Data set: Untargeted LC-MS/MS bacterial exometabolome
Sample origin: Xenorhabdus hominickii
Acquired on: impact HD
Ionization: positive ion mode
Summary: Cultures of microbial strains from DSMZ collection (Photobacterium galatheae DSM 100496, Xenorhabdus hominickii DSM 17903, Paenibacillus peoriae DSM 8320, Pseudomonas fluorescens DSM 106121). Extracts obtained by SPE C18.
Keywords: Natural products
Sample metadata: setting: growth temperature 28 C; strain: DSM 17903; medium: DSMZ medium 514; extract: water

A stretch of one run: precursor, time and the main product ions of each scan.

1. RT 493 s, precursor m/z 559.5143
123.000 [6%]
132.948 [5%]
184.860 [7%]
193.051 [4%]
209.094 [5%]
253.082 [4%]
337.083 [4%]
353.141 [4%]
441.330 [4%]
443.264 [4%]
499.230 [3%]
501.383 [4%]
519.259 [5%]
557.284 [4%]
557.436 [7%]
557.494 [9%]
559.514 [100%]

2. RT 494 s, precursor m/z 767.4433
102.084 [19%]
103.090 [3%]
139.039 [3%]
181.059 [3%]
184.863 [4%]
365.142 [3%]
427.197 [3%]
507.277 [3%]
511.237 [3%]
519.260 [4%]
657.040 [3%]
685.440 [100%]
686.441 [55%]
687.440 [6%]
765.413 [3%]
765.476 [5%]
765.536 [4%]

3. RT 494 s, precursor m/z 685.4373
683.424 [1%]
685.437 [100%]

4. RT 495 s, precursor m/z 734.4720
74.046 [6%]
120.927 [16%]
163.977 [47%]
167.949 [8%]
181.057 [2%]
181.991 [3%]
185.962 [8%]
237.196 [4%]
263.065 [2%]
265.233 [3%]
301.196 [7%]
413.200 [13%]
414.207 [3%]
415.215 [3%]
435.183 [2%]
437.198 [4%]
456.232 [3%]
478.223 [4%]
479.229 [2%]
575.498 [33%]
576.498 [3%]
597.485 [31%]
598.489 [4%]
607.385 [3%]
615.498 [4%]
691.430 [4%]
695.463 [19%]
734.473 [100%]

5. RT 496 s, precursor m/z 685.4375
685.438 [100%]

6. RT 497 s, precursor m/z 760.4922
83.036 [4%]
100.069 [72%]
101.074 [4%]
102.085 [21%]
132.950 [2%]
167.950 [4%]
185.963 [6%]
299.182 [2%]
327.217 [3%]
349.187 [2%]
413.199 [5%]
414.205 [2%]
435.184 [3%]
441.235 [4%]
478.229 [5%]
495.258 [3%]
496.262 [2%]
506.259 [3%]
551.321 [8%]
552.332 [3%]
590.063 [2%]
607.389 [7%]
608.401 [4%]
663.458 [15%]
664.461 [3%]
685.442 [6%]
717.452 [5%]
760.492 [100%]

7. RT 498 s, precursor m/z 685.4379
685.438 [100%]

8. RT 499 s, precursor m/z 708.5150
120.927 [17%]
121.062 [3%]
163.977 [41%]
329.146 [3%]
413.194 [3%]
415.224 [3%]
439.194 [13%]
440.203 [3%]
495.262 [76%]
496.265 [25%]
549.487 [35%]
550.489 [5%]
551.326 [88%]
552.329 [33%]
553.327 [6%]
571.395 [3%]
571.469 [26%]
572.485 [5%]
607.390 [100%]
608.392 [43%]
609.395 [7%]
663.456 [77%]
664.459 [40%]
665.456 [9%]
669.450 [18%]
670.464 [4%]
705.433 [3%]
708.505 [6%]

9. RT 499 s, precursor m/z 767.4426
100.068 [2%]
102.084 [11%]
104.949 [2%]
685.438 [100%]
686.441 [41%]
687.443 [11%]
688.450 [1%]
703.452 [1%]

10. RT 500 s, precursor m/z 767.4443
100.069 [1%]
102.085 [12%]
104.950 [1%]
685.438 [100%]
686.441 [45%]
687.447 [10%]
688.451 [1%]
703.447 [1%]

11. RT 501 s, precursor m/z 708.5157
120.927 [15%]
163.977 [40%]
237.203 [2%]
251.105 [2%]
413.194 [4%]
433.234 [4%]
439.196 [15%]
440.202 [4%]
495.264 [72%]
496.269 [23%]
497.271 [3%]
549.490 [20%]
550.493 [6%]
551.327 [100%]
552.331 [33%]
553.337 [5%]
571.468 [24%]
572.479 [4%]
607.391 [97%]
608.395 [41%]
609.396 [9%]
663.457 [77%]
664.465 [35%]
665.467 [10%]
669.448 [20%]
705.434 [2%]
706.583 [2%]
708.516 [8%]

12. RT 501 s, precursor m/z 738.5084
74.046 [31%]
120.926 [47%]
145.963 [7%]
163.976 [100%]
181.991 [6%]
219.187 [4%]
265.231 [5%]
413.205 [7%]
441.236 [5%]
459.245 [5%]
495.268 [15%]
551.330 [11%]
552.331 [7%]
575.502 [59%]
576.507 [33%]
577.513 [7%]
597.488 [60%]
598.490 [20%]
599.490 [6%]
607.391 [8%]
663.455 [10%]
664.459 [5%]
685.438 [43%]
695.464 [49%]
696.471 [20%]
697.474 [5%]
735.481 [33%]
738.509 [60%]

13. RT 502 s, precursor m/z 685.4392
685.439 [100%]

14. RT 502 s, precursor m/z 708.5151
120.929 [14%]
145.967 [2%]
163.978 [36%]
309.116 [2%]
413.199 [3%]
433.216 [2%]
439.194 [10%]
440.195 [3%]
495.260 [72%]
496.266 [31%]
497.268 [6%]
549.489 [17%]
550.487 [5%]
551.328 [92%]
552.330 [40%]
553.334 [7%]
571.472 [20%]
572.481 [7%]
607.392 [100%]
608.395 [52%]
609.394 [10%]
663.457 [92%]
664.458 [39%]
665.464 [13%]
666.468 [3%]
669.451 [13%]
705.511 [3%]
708.519 [3%]

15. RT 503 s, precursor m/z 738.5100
74.046 [35%]
120.927 [32%]
138.941 [5%]
163.977 [100%]
181.989 [5%]
265.235 [4%]
413.198 [7%]
495.261 [11%]
496.259 [4%]
551.329 [14%]
575.505 [47%]
576.504 [19%]
577.498 [5%]
597.488 [62%]
598.491 [28%]
599.493 [5%]
607.394 [16%]
608.403 [5%]
615.499 [4%]
663.457 [9%]
664.458 [5%]
685.441 [46%]
686.440 [4%]
695.466 [38%]
696.470 [14%]
735.477 [21%]
736.487 [6%]
738.514 [41%]

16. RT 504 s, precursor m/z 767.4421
102.084 [9%]
104.949 [2%]
685.438 [100%]
686.441 [47%]
687.445 [11%]
688.445 [2%]
703.447 [2%]

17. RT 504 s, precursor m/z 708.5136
120.927 [10%]
145.964 [2%]
163.976 [30%]
181.991 [2%]
363.165 [3%]
413.201 [2%]
439.196 [12%]
440.198 [2%]
495.260 [85%]
496.264 [25%]
497.270 [3%]
498.267 [2%]
549.486 [20%]
550.490 [5%]
551.326 [100%]
552.328 [44%]
553.331 [9%]
571.467 [19%]
572.478 [4%]
607.389 [93%]
608.395 [43%]
609.398 [6%]
663.453 [84%]
664.455 [39%]
665.458 [5%]
669.453 [17%]
670.446 [3%]
705.466 [2%]

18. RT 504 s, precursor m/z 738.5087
74.046 [60%]
120.926 [38%]
163.977 [100%]
181.990 [8%]
265.236 [5%]
413.192 [5%]
495.261 [10%]
551.330 [19%]
552.332 [5%]
575.502 [63%]
576.509 [22%]
577.515 [10%]
597.487 [66%]
598.490 [26%]
599.511 [4%]
607.397 [17%]
608.396 [8%]
615.495 [6%]
663.459 [15%]
664.458 [5%]
685.438 [64%]
686.446 [7%]
695.462 [40%]
696.465 [21%]
697.473 [5%]
735.478 [34%]
736.466 [6%]
738.509 [46%]

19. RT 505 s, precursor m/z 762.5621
83.037 [1%]
100.068 [40%]
101.071 [2%]
102.085 [33%]
103.088 [2%]
104.949 [2%]
167.948 [3%]
185.962 [2%]
299.177 [1%]
413.194 [1%]
478.227 [3%]
495.261 [3%]
496.260 [1%]
519.256 [1%]
551.326 [6%]
552.327 [1%]
553.333 [2%]
607.389 [6%]
608.393 [4%]
663.460 [4%]
664.459 [4%]
685.438 [100%]
686.440 [11%]
703.448 [1%]
760.490 [27%]

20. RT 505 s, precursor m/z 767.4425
100.069 [1%]
102.085 [12%]
103.088 [1%]
104.949 [1%]
685.438 [100%]
686.441 [50%]
687.446 [10%]
688.444 [2%]
703.449 [1%]

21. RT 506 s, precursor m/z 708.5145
95.040 [2%]
120.926 [11%]
163.977 [29%]
413.202 [4%]
433.228 [2%]
439.200 [12%]
440.200 [3%]
495.262 [65%]
496.265 [17%]
497.267 [3%]
549.486 [16%]
550.489 [3%]
551.326 [100%]
552.328 [29%]
553.332 [7%]
571.470 [13%]
572.465 [3%]
590.485 [2%]
607.390 [92%]
608.396 [38%]
609.399 [7%]
663.457 [82%]
664.457 [50%]
665.462 [14%]
666.454 [3%]
669.448 [12%]
687.487 [4%]
708.514 [7%]

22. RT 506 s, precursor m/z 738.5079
74.047 [62%]
75.050 [8%]
120.927 [45%]
145.962 [8%]
163.977 [87%]
167.949 [7%]
265.232 [9%]
413.201 [13%]
495.261 [18%]
496.262 [15%]
551.326 [33%]
552.334 [8%]
575.502 [61%]
576.504 [19%]
577.522 [7%]
597.484 [73%]
598.486 [29%]
599.494 [7%]
607.396 [36%]
608.392 [14%]
663.454 [33%]
664.460 [10%]
685.439 [100%]
686.446 [12%]
695.465 [38%]
696.468 [19%]
735.477 [19%]
738.510 [56%]

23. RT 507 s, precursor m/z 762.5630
83.039 [1%]
100.068 [34%]
102.085 [25%]
103.088 [1%]
167.951 [2%]
327.210 [1%]
413.197 [2%]
441.233 [1%]
495.259 [2%]
551.325 [3%]
552.337 [2%]
607.392 [3%]
608.391 [2%]
663.452 [6%]
664.458 [3%]
685.438 [100%]
686.443 [10%]
760.491 [21%]
762.556 [1%]

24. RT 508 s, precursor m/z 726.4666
685.439 [100%]
686.443 [46%]
687.446 [11%]
688.449 [1%]
703.450 [1%]

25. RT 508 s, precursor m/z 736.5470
74.047 [54%]
120.927 [40%]
135.078 [5%]
145.962 [5%]
163.114 [7%]
163.977 [100%]
181.992 [6%]
185.964 [9%]
237.198 [6%]
413.200 [14%]
414.204 [7%]
478.228 [7%]
495.264 [20%]
496.274 [5%]
551.325 [37%]
552.318 [5%]
575.502 [60%]
576.509 [25%]
597.488 [52%]
598.489 [22%]
599.500 [7%]
607.390 [24%]
663.456 [22%]
664.456 [7%]
685.438 [6%]
695.467 [46%]
696.465 [15%]
734.479 [79%]

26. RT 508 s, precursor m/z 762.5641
83.039 [2%]
100.069 [24%]
101.071 [3%]
102.085 [21%]
167.949 [1%]
413.198 [1%]
495.267 [2%]
551.326 [4%]
552.331 [1%]
607.393 [4%]
608.395 [2%]
609.401 [1%]
663.460 [6%]
664.463 [2%]
685.439 [100%]
686.444 [9%]
703.453 [2%]
760.491 [18%]

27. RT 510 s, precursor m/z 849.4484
104.950 [5%]
186.967 [4%]
685.438 [100%]
686.443 [44%]
687.445 [12%]
688.449 [2%]
703.446 [2%]

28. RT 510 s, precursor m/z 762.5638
83.038 [2%]
100.069 [36%]
101.072 [3%]
102.085 [25%]
103.088 [2%]
104.949 [1%]
167.950 [1%]
413.198 [2%]
441.239 [1%]
456.244 [1%]
478.220 [1%]
495.260 [2%]
496.267 [1%]
551.325 [6%]
552.330 [3%]
607.389 [5%]
608.396 [2%]
663.453 [7%]
664.464 [3%]
685.438 [100%]
686.443 [7%]
703.453 [1%]
760.496 [17%]
762.565 [2%]

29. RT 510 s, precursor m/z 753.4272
86.048 [1%]
88.066 [17%]
89.068 [2%]
90.043 [1%]
439.193 [1%]
495.265 [1%]
551.324 [4%]
552.326 [2%]
607.393 [3%]
608.390 [3%]
663.452 [3%]
664.459 [2%]
685.438 [100%]
685.622 [1%]
686.443 [46%]
687.452 [13%]
688.457 [3%]
703.443 [2%]
750.559 [2%]
751.419 [1%]

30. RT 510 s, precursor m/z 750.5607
86.049 [6%]
88.032 [2%]
88.066 [19%]
90.046 [2%]
90.930 [2%]
104.952 [1%]
187.944 [2%]
495.261 [4%]
496.279 [1%]
551.323 [4%]
607.393 [5%]
663.457 [5%]
685.437 [100%]
686.442 [27%]
687.448 [9%]
748.503 [2%]
750.562 [1%]

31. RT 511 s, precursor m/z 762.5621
83.038 [3%]
100.068 [42%]
101.073 [3%]
102.085 [23%]
103.088 [2%]
104.947 [1%]
167.952 [2%]
183.033 [1%]
299.175 [1%]
327.204 [1%]
360.016 [1%]
495.259 [2%]
496.269 [1%]
551.327 [6%]
552.331 [3%]
607.392 [8%]
608.393 [3%]
663.451 [7%]
664.453 [4%]
665.469 [1%]
685.436 [100%]
686.440 [10%]
760.490 [29%]
762.555 [2%]

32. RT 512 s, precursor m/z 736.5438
74.047 [48%]
75.050 [6%]
120.927 [35%]
138.940 [4%]
163.976 [100%]
167.948 [6%]
181.988 [6%]
185.962 [5%]
413.196 [11%]
414.202 [5%]
495.258 [18%]
496.275 [4%]
551.323 [17%]
552.328 [6%]
575.500 [63%]
576.502 [15%]
597.484 [50%]
598.491 [28%]
607.395 [19%]
608.391 [6%]
663.452 [18%]
664.454 [6%]
685.444 [4%]
695.462 [36%]
696.464 [15%]
734.471 [80%]
734.568 [5%]
736.534 [5%]

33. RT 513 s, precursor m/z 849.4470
104.949 [6%]
186.967 [7%]
187.070 [1%]
188.120 [1%]
685.438 [100%]
686.441 [45%]
687.445 [11%]
688.454 [2%]
704.436 [2%]
734.477 [1%]
761.497 [1%]

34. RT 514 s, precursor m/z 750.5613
86.049 [5%]
87.044 [2%]
88.028 [3%]
88.066 [30%]
89.065 [3%]
237.088 [4%]
495.264 [4%]
551.324 [4%]
552.325 [2%]
607.382 [6%]
608.390 [2%]
663.460 [4%]
664.451 [2%]
685.437 [100%]
686.442 [25%]
687.448 [7%]
748.492 [2%]
750.562 [2%]

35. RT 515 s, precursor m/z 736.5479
74.046 [57%]
120.928 [44%]
121.062 [5%]
145.964 [7%]
163.978 [99%]
167.953 [6%]
181.990 [9%]
185.961 [8%]
237.199 [5%]
266.241 [4%]
413.200 [22%]
441.229 [9%]
478.226 [9%]
495.260 [12%]
496.266 [6%]
551.329 [19%]
575.503 [61%]
576.508 [25%]
597.487 [78%]
598.488 [24%]
599.498 [5%]
607.390 [15%]
663.461 [13%]
664.464 [7%]
685.436 [6%]
695.466 [40%]
696.473 [17%]
734.475 [100%]

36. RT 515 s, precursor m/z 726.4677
685.439 [100%]
686.443 [46%]
687.446 [11%]
688.448 [2%]
703.452 [1%]

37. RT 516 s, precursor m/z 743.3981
80.900 [4%]
120.926 [7%]
163.976 [7%]
237.091 [2%]
289.044 [2%]
319.098 [3%]
329.147 [3%]
495.251 [3%]
551.326 [5%]
552.326 [3%]
554.373 [3%]
559.507 [2%]
577.508 [5%]
598.488 [3%]
607.392 [10%]
608.408 [4%]
612.405 [3%]
663.449 [3%]
664.463 [3%]
685.437 [100%]
686.002 [2%]
686.445 [46%]
687.448 [14%]
703.434 [9%]
704.441 [3%]
740.523 [3%]
741.520 [2%]
741.636 [4%]

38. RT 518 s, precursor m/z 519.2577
175.005 [2%]
176.034 [2%]
181.053 [2%]
183.032 [2%]
205.020 [2%]
209.050 [2%]
223.071 [2%]
297.115 [2%]
313.154 [2%]
444.379 [3%]
445.314 [2%]
446.384 [2%]
517.342 [2%]
517.376 [3%]
517.417 [2%]
517.474 [3%]
519.257 [100%]

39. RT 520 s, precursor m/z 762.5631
83.037 [5%]
100.068 [77%]
102.084 [39%]
167.948 [10%]
185.960 [8%]
209.041 [4%]
244.932 [4%]
293.122 [4%]
302.196 [4%]
327.212 [4%]
413.196 [8%]
435.186 [3%]
478.225 [8%]
480.226 [4%]
495.256 [7%]
506.257 [4%]
519.252 [4%]
551.331 [9%]
607.392 [16%]
608.396 [5%]
663.451 [16%]
664.444 [4%]
685.435 [87%]
686.442 [12%]
717.433 [4%]
760.487 [100%]
760.688 [3%]
762.556 [7%]

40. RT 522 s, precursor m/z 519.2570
123.003 [6%]
137.023 [2%]
177.057 [3%]
184.858 [2%]
197.049 [2%]
277.162 [2%]
298.323 [3%]
380.335 [2%]
407.194 [2%]
437.186 [3%]
444.376 [3%]
445.322 [2%]
446.399 [2%]
517.300 [3%]
517.382 [6%]
517.461 [3%]
519.258 [100%]

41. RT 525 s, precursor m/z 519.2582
104.950 [2%]
121.064 [3%]
196.970 [2%]
223.071 [2%]
251.102 [2%]
257.129 [2%]
363.161 [2%]
370.166 [2%]
437.189 [2%]
444.382 [2%]
517.380 [5%]
519.259 [100%]

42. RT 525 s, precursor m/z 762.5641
83.039 [7%]
100.070 [66%]
101.074 [5%]
102.085 [31%]
103.090 [5%]
104.949 [4%]
123.005 [8%]
167.948 [8%]
185.961 [4%]
247.142 [5%]
327.211 [4%]
339.157 [4%]
413.199 [11%]
435.202 [4%]
441.225 [11%]
478.229 [10%]
495.272 [5%]
559.517 [5%]
607.390 [9%]
608.389 [5%]
663.455 [12%]
664.471 [6%]
685.438 [71%]
686.451 [8%]
717.448 [4%]
759.612 [4%]
760.489 [100%]
762.568 [7%]

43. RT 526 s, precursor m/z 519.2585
123.003 [2%]
123.077 [2%]
132.951 [2%]
137.023 [2%]
267.106 [2%]
272.271 [2%]
279.108 [2%]
357.137 [1%]
437.197 [1%]
462.208 [2%]
517.271 [1%]
517.353 [3%]
517.465 [3%]
519.258 [100%]

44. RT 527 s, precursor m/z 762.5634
83.039 [7%]
100.069 [86%]
102.085 [48%]
123.005 [8%]
137.020 [6%]
167.949 [15%]
185.963 [10%]
211.072 [5%]
327.210 [5%]
399.188 [5%]
439.179 [5%]
457.207 [8%]
478.217 [8%]
507.260 [5%]
551.329 [11%]
552.329 [9%]
590.530 [5%]
607.389 [15%]
608.409 [5%]
663.462 [16%]
685.440 [71%]
686.433 [5%]
759.582 [6%]
759.644 [4%]
760.488 [100%]
760.605 [5%]
762.561 [9%]

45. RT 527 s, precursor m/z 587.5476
104.949 [2%]
123.002 [4%]
132.951 [2%]
161.059 [3%]
175.004 [2%]
181.053 [3%]
249.090 [3%]
293.124 [3%]
318.899 [3%]
337.087 [5%]
337.144 [3%]
450.281 [2%]
519.258 [3%]
565.913 [4%]
566.916 [3%]
584.584 [3%]
585.350 [3%]
585.456 [3%]
585.526 [11%]
587.547 [100%]

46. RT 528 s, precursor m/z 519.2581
124.036 [1%]
179.038 [2%]
181.053 [2%]
184.858 [2%]
209.053 [1%]
209.918 [2%]
221.096 [2%]
255.100 [2%]
279.179 [2%]
293.117 [2%]
299.108 [2%]
319.207 [2%]
337.093 [2%]
337.147 [2%]
355.132 [2%]
379.180 [2%]
437.189 [2%]
444.375 [1%]
503.225 [2%]
517.290 [2%]
517.367 [4%]
519.257 [100%]

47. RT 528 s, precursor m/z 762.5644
83.039 [7%]
100.069 [43%]
101.071 [9%]
102.085 [28%]
167.951 [8%]
181.057 [4%]
197.050 [7%]
293.158 [4%]
321.148 [4%]
327.215 [5%]
413.198 [5%]
435.200 [4%]
441.229 [5%]
465.239 [4%]
478.230 [5%]
495.259 [8%]
506.253 [4%]
551.324 [8%]
552.335 [4%]
607.395 [16%]
608.399 [13%]
663.451 [8%]
664.457 [7%]
685.437 [46%]
686.446 [4%]
759.383 [3%]
759.604 [4%]
760.488 [100%]

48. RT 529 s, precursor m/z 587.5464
104.951 [3%]
124.984 [3%]
132.950 [3%]
173.052 [3%]
181.057 [4%]
184.858 [3%]
191.003 [4%]
291.099 [3%]
311.135 [3%]
329.140 [3%]
501.259 [3%]
519.260 [5%]
527.310 [3%]
531.396 [3%]
565.912 [6%]
566.913 [5%]
579.929 [4%]
585.289 [3%]
585.325 [4%]
585.539 [6%]
587.548 [100%]

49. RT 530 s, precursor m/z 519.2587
80.903 [2%]
123.004 [2%]
175.001 [1%]
181.051 [2%]
221.090 [3%]
237.087 [2%]
307.208 [1%]
309.119 [1%]
415.281 [1%]
437.225 [2%]
445.324 [2%]
463.222 [1%]
517.267 [2%]
517.388 [5%]
517.462 [2%]
519.257 [100%]

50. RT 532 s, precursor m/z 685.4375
359.018 [1%]
685.438 [100%]

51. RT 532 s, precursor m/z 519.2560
123.001 [2%]
123.079 [3%]
203.035 [2%]
237.088 [2%]
265.086 [2%]
277.136 [2%]
307.190 [2%]
337.103 [2%]
371.194 [3%]
381.178 [3%]
403.206 [2%]
417.284 [2%]
437.197 [2%]
447.292 [2%]
461.209 [2%]
463.226 [2%]
516.356 [2%]
517.381 [7%]
519.259 [100%]
